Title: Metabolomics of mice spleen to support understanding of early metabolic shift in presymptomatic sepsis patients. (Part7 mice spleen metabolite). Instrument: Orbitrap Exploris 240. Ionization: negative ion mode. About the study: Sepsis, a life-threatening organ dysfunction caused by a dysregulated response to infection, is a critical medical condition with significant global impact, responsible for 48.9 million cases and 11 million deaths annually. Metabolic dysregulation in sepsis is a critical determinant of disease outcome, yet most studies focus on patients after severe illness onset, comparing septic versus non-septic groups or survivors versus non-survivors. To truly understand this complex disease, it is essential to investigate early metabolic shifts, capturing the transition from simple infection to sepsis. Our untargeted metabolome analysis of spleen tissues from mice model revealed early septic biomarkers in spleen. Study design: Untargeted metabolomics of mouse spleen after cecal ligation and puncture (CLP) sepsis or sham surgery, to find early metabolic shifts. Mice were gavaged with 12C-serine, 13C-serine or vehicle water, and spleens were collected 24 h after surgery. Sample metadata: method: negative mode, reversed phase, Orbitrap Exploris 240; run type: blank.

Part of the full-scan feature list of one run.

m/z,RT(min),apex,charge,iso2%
190.888,1.55,6.0e4,-,-
469.782,1.55,6.0e4,-,-
295.882,1.55,5.3e4,-,-
611.718,1.55,5.2e4,-,-
164.895,1.55,5.0e4,-,-
161.894,1.55,4.3e4,-,-
187.889,1.55,4.3e4,-,-
87.925,1.55,4.3e4,-,-
75.009,1.55,4.2e4,-,-
235.910,1.55,4.2e4,-,-
654.719,1.55,4.2e4,1,-
342.825,1.55,3.9e4,-,-
213.918,1.55,3.9e4,-,-
188.888,1.55,3.8e4,-,-
158.893,1.55,3.6e4,-,-
350.858,1.55,3.4e4,-,-
225.883,1.55,3.1e4,-,-
228.897,1.55,3.0e4,-,-
646.686,1.55,2.9e4,-,-
162.934,1.55,2.7e4,-,-
191.936,1.55,2.6e4,-,-
539.788,1.55,2.6e4,-,-
420.841,1.55,2.5e4,-,-
184.890,1.55,2.4e4,-,-
102.934,1.57,7.7e4,-,-
136.905,1.58,2.5e4,-,-
274.960,1.58,2.3e4,-,-
173.876,1.59,4.0e4,-,-
217.871,1.59,3.1e4,-,-
240.872,1.60,6.8e4,-,-
216.870,1.62,3.7e4,-,-
107.907,1.62,2.7e4,-,-
101.934,1.64,2.4e4,-,-
210.885,1.73,3.3e4,-,-
308.865,1.75,4.0e4,-,-
129.056,1.75,2.6e4,-,-
102.934,1.79,8.3e4,-,-
216.870,1.81,4.4e4,-,-
146.931,1.81,4.3e4,-,-
208.934,1.81,3.2e4,-,-
102.934,1.86,8.1e4,-,-
153.900,1.86,2.6e4,-,-
418.796,1.86,2.3e4,-,-
328.829,1.87,3.8e4,-,-
218.868,1.89,3.4e4,-,-
221.947,1.91,5.8e4,-,-
177.957,1.91,3.3e4,-,-
265.890,1.92,1.0e5,-,-
228.846,1.92,9.5e4,-,-
163.897,1.92,3.2e4,-,-
167.928,1.92,3.0e4,-,-
145.941,1.94,5.3e4,-,-
187.861,1.94,4.3e4,-,-
185.845,1.94,2.8e4,-,-
216.870,1.95,4.0e4,-,-
211.918,1.97,4.8e4,-,-
199.805,1.98,6.5e4,-,-
230.843,1.98,5.9e4,-,-
257.819,1.99,7.7e4,-,-
255.822,2.00,8.2e4,-,-
242.852,2.00,2.7e4,-,-
102.934,2.04,7.7e4,-,-
217.871,2.06,2.9e4,-,-
102.934,2.09,7.2e4,-,-
195.907,2.10,4.2e4,-,-
218.869,2.16,2.7e4,-,-
134.895,2.18,3.5e4,-,-
145.934,2.18,2.6e4,-,-
169.907,2.27,7.8e4,-,-
102.934,2.40,7.1e4,-,-
521.774,2.40,2.4e4,-,-
191.867,2.42,3.5e4,-,-
101.934,2.45,1.0e5,-,-
134.895,2.45,9.9e4,-,-
115.921,2.45,8.3e4,-,-
163.897,2.45,7.8e4,-,-
99.926,2.45,6.6e4,-,-
130.936,2.45,5.8e4,-,-
121.904,2.45,4.9e4,-,-
200.851,2.45,3.3e4,-,-
142.914,2.45,3.0e4,-,-
145.923,2.45,2.7e4,-,-
146.931,2.49,4.4e4,-,-
216.871,2.50,4.3e4,-,-
102.934,2.52,7.8e4,-,-
145.941,2.52,5.4e4,-,-
117.929,2.56,4.0e4,-,-
244.884,2.56,2.8e4,-,-
145.934,2.58,2.8e4,-,-
157.863,2.60,7.0e4,-,-
145.881,2.61,7.5e4,-,-
101.934,2.61,6.3e4,-,-
171.879,2.61,5.6e4,-,-
216.870,2.61,4.1e4,-,-
177.845,2.61,4.1e4,-,-
102.934,2.67,7.8e4,-,-
235.933,2.68,2.8e4,-,-
101.934,2.70,9.9e4,-,-
134.895,2.70,7.9e4,-,-
115.921,2.70,7.5e4,-,-
99.926,2.70,7.2e4,-,-
121.904,2.70,5.1e4,-,-
98.939,2.70,4.2e4,-,-
147.947,2.70,3.9e4,-,-
257.857,2.70,3.4e4,-,-
102.934,2.71,8.0e4,-,-
212.877,2.74,3.0e4,-,-
101.934,2.77,1.0e5,-,-
134.895,2.77,8.3e4,-,-
115.921,2.77,7.5e4,-,-
99.926,2.77,7.2e4,-,-
130.936,2.77,6.9e4,-,-
163.897,2.77,6.2e4,-,-
121.904,2.77,4.3e4,-,-
147.947,2.77,4.0e4,-,-
216.872,2.77,3.8e4,-,-
158.939,2.77,3.8e4,-,-
142.914,2.77,3.5e4,-,-
255.861,2.77,3.0e4,-,-
174.926,2.77,2.9e4,-,-
309.856,2.84,5.2e4,-,-
210.885,2.85,2.3e4,-,-
102.934,2.88,7.4e4,-,-
482.791,2.88,3.4e4,-,-
102.934,2.93,6.9e4,-,-
261.851,2.96,3.3e4,-,-
102.933,3.01,7.3e4,-,-
145.941,3.01,5.2e4,-,-
98.907,3.02,3.0e4,-,-
208.934,3.02,2.5e4,-,-
102.934,3.05,7.6e4,-,-
143.910,3.05,2.4e4,-,-
242.887,3.06,8.5e4,-,-
119.908,3.06,7.4e4,-,-
101.934,3.06,3.5e4,-,-
163.897,3.06,3.1e4,-,-
203.844,3.07,4.4e4,-,-
159.855,3.07,2.3e4,-,-
218.868,3.12,3.1e4,-,-
210.879,3.13,7.1e4,-,-
216.871,3.13,4.5e4,-,-
267.887,3.13,4.3e4,-,-
136.863,3.17,1.0e5,-,-
102.934,3.17,7.0e4,-,-
208.934,3.17,2.8e4,-,-
285.853,3.21,4.8e4,-,-
145.934,3.21,2.7e4,-,-
99.926,3.23,4.0e4,-,-
134.895,3.23,3.8e4,-,-
121.905,3.23,2.8e4,-,-
165.844,3.26,9.1e4,-,-
283.856,3.26,8.6e4,-,-
119.908,3.26,8.3e4,-,-
179.842,3.26,3.9e4,-,-
115.921,3.26,3.9e4,-,-
101.934,3.26,3.7e4,-,-
163.897,3.26,3.7e4,-,-
145.941,3.30,4.5e4,-,-
102.934,3.36,7.7e4,-,-
210.885,3.37,2.9e4,-,-
657.717,3.38,4.5e4,-,-
420.790,3.38,2.4e4,-,-
99.926,3.45,7.7e4,-,-
163.897,3.45,7.4e4,-,-
115.921,3.45,7.2e4,-,-
134.895,3.45,7.0e4,-,-
130.936,3.45,5.4e4,-,-
121.905,3.45,4.1e4,-,-
147.947,3.45,4.1e4,-,-
218.868,3.45,3.4e4,-,-
199.851,3.45,2.9e4,-,-
178.880,3.46,3.2e4,-,-
145.941,3.51,5.4e4,-,-
482.791,3.51,4.3e4,-,-
102.933,3.52,7.8e4,-,-
599.718,3.54,3.3e4,-,-
102.934,3.56,7.1e4,-,-
171.904,3.57,2.9e4,-,-
218.868,3.64,2.6e4,-,-
141.912,3.65,6.8e4,-,-
130.936,3.65,3.0e4,-,-
208.934,3.65,2.7e4,-,-
217.871,3.67,3.1e4,-,-
455.787,3.73,4.1e4,-,-
119.908,3.78,6.8e4,-,-
101.934,3.78,4.5e4,-,-
134.895,3.78,4.0e4,-,-
163.897,3.78,3.9e4,-,-
99.926,3.78,3.9e4,-,-
115.921,3.78,3.9e4,-,-
145.934,3.85,3.3e4,-,-
102.934,3.88,7.7e4,-,-
313.922,3.88,2.6e4,-,-
303.893,3.89,3.2e4,-,-
316.870,3.89,2.5e4,-,-
208.934,3.93,2.5e4,-,-
216.871,3.94,3.3e4,-,-
164.836,4.01,7.3e4,-,-
145.941,4.01,5.5e4,-,-
339.838,4.01,4.7e4,-,-
92.920,4.01,4.2e4,-,-
248.887,4.01,3.9e4,-,-
163.929,4.01,3.8e4,-,-
149.887,4.01,3.1e4,-,-
238.858,4.01,2.7e4,-,-
265.015,4.03,9.7e4,-,-
283.077,4.03,9.0e4,-,-
294.088,4.03,8.8e4,-,-
274.859,4.03,8.0e4,1,-
231.054,4.03,7.6e4,-,-
432.011,4.03,6.4e4,-,-
403.008,4.03,6.3e4,-,-
213.918,4.03,6.2e4,-,-
298.050,4.03,5.9e4,-,-
448.212,4.03,5.6e4,-,-
302.063,4.03,5.6e4,-,-
153.900,4.03,5.2e4,-,-
300.992,4.03,4.9e4,-,-
183.848,4.03,4.7e4,-,-
302.989,4.03,4.2e4,-,-
702.096,4.03,3.7e4,-,-
398.006,4.03,3.2e4,-,-
548.939,4.03,3.1e4,-,-
378.229,4.03,2.9e4,-,-
266.023,4.03,2.7e4,-,-
233.051,4.03,2.7e4,-,-
147.935,4.03,2.5e4,-,-
256.119,4.03,2.5e4,-,-
309.070,4.03,2.5e4,-,-
751.866,4.03,2.5e4,-,-
577.942,4.03,2.4e4,-,-
327.084,4.03,2.4e4,-,-
604.950,4.03,2.3e4,-,-
128.878,4.04,9.7e4,-,-
349.868,4.04,9.5e4,-,-
277.041,4.04,9.4e4,-,-
425.224,4.04,8.9e4,-,-
343.031,4.04,7.1e4,1,39
336.235,4.04,6.5e4,-,-
188.941,4.04,6.4e4,-,-
187.861,4.04,6.3e4,-,-
267.012,4.04,6.0e4,-,-
370.196,4.04,5.9e4,-,-
98.907,4.04,5.5e4,-,-
197.890,4.04,5.1e4,-,-
274.037,4.04,4.6e4,-,-
493.211,4.04,3.8e4,-,-
189.858,4.04,3.8e4,-,-
193.877,4.04,3.5e4,-,-
185.947,4.04,3.5e4,-,-
240.076,4.04,3.4e4,-,-
157.931,4.04,3.1e4,-,-
207.918,4.04,3.1e4,-,-
434.011,4.04,2.9e4,-,-
579.941,4.04,2.8e4,-,-
288.081,4.04,2.8e4,-,-
221.025,4.04,2.4e4,-,-
442.017,4.04,2.3e4,-,-
288.021,4.04,2.3e4,-,-
352.054,4.05,3.4e4,-,-
210.885,4.05,3.3e4,-,-
143.952,4.05,3.3e4,-,-
185.845,4.05,3.2e4,-,-
168.836,4.06,3.7e4,-,-
172.830,4.06,3.1e4,-,-
203.889,4.09,3.8e4,-,-
265.890,4.10,8.7e4,-,-
102.933,4.10,7.2e4,-,-
210.879,4.14,6.1e4,-,-
130.936,4.14,3.6e4,-,-
214.893,4.14,2.6e4,-,-
101.934,4.15,6.5e4,-,-
122.894,4.15,5.7e4,-,-
134.895,4.15,5.4e4,-,-
115.921,4.15,5.2e4,-,-
99.926,4.15,5.1e4,-,-
163.897,4.15,5.0e4,-,-
126.874,4.15,4.0e4,-,-
147.947,4.15,3.6e4,-,-
121.904,4.15,3.4e4,-,-
142.914,4.15,2.5e4,-,-
98.939,4.15,2.3e4,-,-
159.860,4.17,3.5e4,-,-
217.871,4.17,3.1e4,-,-
114.949,4.17,2.3e4,-,-
102.934,4.19,8.0e4,-,-
145.941,4.19,4.3e4,-,-
102.934,4.22,7.7e4,-,-
208.935,4.22,2.5e4,-,-
145.941,4.24,5.0e4,-,-
205.936,4.32,5.8e4,-,-
242.887,4.34,9.6e4,-,-
146.931,4.34,8.4e4,-,-
469.781,4.34,8.4e4,-,-
102.934,4.34,7.4e4,-,-
146.935,4.34,7.4e4,-,-
309.856,4.34,6.4e4,-,-
156.895,4.34,6.4e4,-,-
103.920,4.34,5.9e4,-,-
157.863,4.34,5.4e4,-,-
315.864,4.34,5.2e4,-,-
181.907,4.34,5.1e4,-,-
654.720,4.34,4.4e4,-,-
117.936,4.34,3.9e4,-,-
191.936,4.34,3.9e4,-,-
158.939,4.34,3.8e4,-,-
261.851,4.34,3.6e4,-,-
224.921,4.34,3.5e4,-,-
106.944,4.34,3.4e4,-,-
539.788,4.34,3.2e4,-,-
655.720,4.34,3.1e4,-,-
145.923,4.34,2.9e4,-,-
89.941,4.34,2.5e4,-,-
502.780,4.34,2.4e4,-,-
498.785,4.35,9.7e4,1,68
159.894,4.35,7.7e4,-,-
160.893,4.35,7.7e4,-,-
240.872,4.35,6.7e4,-,-
122.894,4.35,6.1e4,-,-
461.795,4.35,5.5e4,1,-
342.825,4.35,5.4e4,-,-
190.888,4.35,5.1e4,-,-
455.787,4.35,5.1e4,-,-
611.718,4.35,5.0e4,1,51
295.882,4.35,4.5e4,-,-
164.895,4.35,4.5e4,-,-
158.893,4.35,4.3e4,-,-
161.894,4.35,4.1e4,-,-
244.884,4.35,3.9e4,-,-
455.758,4.35,3.8e4,1,-
188.888,4.35,3.5e4,-,-
509.798,4.35,3.5e4,-,-
184.890,4.35,3.1e4,-,-
646.687,4.35,3.1e4,-,-
187.889,4.35,2.9e4,-,-
467.787,4.35,2.9e4,-,-
192.890,4.35,2.6e4,-,-
350.858,4.35,2.3e4,-,-
332.796,4.35,2.3e4,-,-
466.792,4.36,4.9e4,-,-
87.009,4.37,3.1e4,-,-
334.838,4.38,4.1e4,-,-
453.786,4.39,9.8e4,-,-
263.994,4.39,2.3e4,-,-
159.869,4.40,5.8e4,-,-
274.960,4.44,2.6e4,-,-
253.965,4.45,5.2e4,-,-
289.942,4.45,2.6e4,-,-
102.933,4.56,7.3e4,-,-
191.020,4.57,5.4e4,-,-
494.790,4.62,9.1e4,-,-
102.934,4.62,7.7e4,-,-
486.787,4.62,3.4e4,-,-
297.827,4.66,5.5e4,-,-
275.880,4.72,5.9e4,-,-
556.720,4.72,3.7e4,-,-
349.836,4.72,3.0e4,-,-
191.932,4.73,2.5e4,-,-
138.860,4.75,3.0e4,-,-
599.718,4.76,3.2e4,-,-
259.816,4.83,3.6e4,-,-
218.868,4.83,3.5e4,-,-
237.933,4.84,4.2e4,-,-
137.036,4.84,3.9e4,-,-
227.905,4.84,3.7e4,-,-
277.877,4.84,2.3e4,-,-
421.796,4.85,2.6e4,-,-
451.791,4.88,2.6e4,-,-
601.689,4.88,2.3e4,-,-
124.891,4.94,3.2e4,-,-
227.879,4.94,2.6e4,-,-
173.926,4.95,9.4e4,-,-
230.843,4.95,6.8e4,-,-
119.908,4.95,5.9e4,-,-
171.879,4.95,5.3e4,-,-
232.859,4.95,3.4e4,-,-
101.934,4.95,3.4e4,-,-
215.905,4.95,3.0e4,-,-
211.831,4.95,2.6e4,-,-
283.856,4.96,8.8e4,-,-
227.905,4.96,6.7e4,-,-
199.805,4.96,6.2e4,-,-
218.817,4.96,2.3e4,-,-
255.822,4.97,8.8e4,-,-
267.848,4.99,4.5e4,-,-
138.907,5.00,7.3e4,-,-
205.035,5.00,2.6e4,-,-
229.902,5.03,4.5e4,-,-
558.717,5.07,2.4e4,-,-
103.040,5.08,5.3e4,-,-
163.897,5.09,3.5e4,-,-
134.895,5.09,2.4e4,-,-
216.872,5.10,3.7e4,-,-
239.931,5.10,2.6e4,-,-
523.774,5.10,2.4e4,-,-
292.869,5.12,2.3e4,-,-
237.934,5.13,7.3e4,-,-
554.720,5.13,5.5e4,1,-
349.837,5.13,4.3e4,-,-
262.858,5.13,2.9e4,-,-
